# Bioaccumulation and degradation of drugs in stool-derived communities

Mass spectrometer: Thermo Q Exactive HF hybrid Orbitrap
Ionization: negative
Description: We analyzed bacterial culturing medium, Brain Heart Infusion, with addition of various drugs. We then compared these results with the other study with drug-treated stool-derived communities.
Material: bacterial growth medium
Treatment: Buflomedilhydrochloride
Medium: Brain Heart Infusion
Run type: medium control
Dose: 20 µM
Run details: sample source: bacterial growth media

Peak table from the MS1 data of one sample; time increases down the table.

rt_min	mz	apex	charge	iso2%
0.61	274.093	2.0e5	-	-
0.61	147.044	2.0e5	-	-
0.61	184.043	1.9e5	-	-
0.61	289.156	1.9e5	-	-
0.61	329.172	1.6e5	-	-
0.61	197.022	1.6e5	-	-
0.61	421.162	1.5e5	-	-
0.61	297.082	1.4e5	-	-
0.61	224.056	1.3e5	-	-
0.61	142.032	1.2e6	-	-
0.61	220.098	6.7e5	-	-
0.61	230.082	3.8e5	-	-
0.61	306.118	2.5e5	-	-
0.61	339.156	2.0e5	-	-
0.61	249.153	1.9e5	-	-
0.61	175.097	1.4e5	-	-
0.61	295.130	1.4e5	-	-
0.61	334.151	1.4e5	-	-
0.61	278.140	1.3e5	-	-
0.62	202.964	5.7e5	-	-
0.62	228.033	4.8e5	-	-
0.62	171.027	4.5e5	-	-
0.62	303.156	3.8e5	-	-
0.62	108.045	2.9e5	-	-
0.62	128.071	2.7e5	-	-
0.62	245.096	2.3e5	-	-
0.62	180.030	2.3e5	-	-
0.62	78.985	2.2e5	-	-
0.62	185.962	1.8e5	-	-
0.63	257.151	1.1e6	1	-
0.63	198.077	3.2e5	-	-
0.63	206.997	3.1e5	-	-
0.63	262.109	2.5e5	-	-
0.63	204.070	2.5e5	-	-
0.63	241.029	2.1e5	-	-
0.63	297.971	1.6e5	-	-
0.63	216.124	1.5e5	-	-
0.63	286.141	1.5e5	-	-
0.63	209.082	1.4e5	-	-
0.63	125.024	4.1e5	-	-
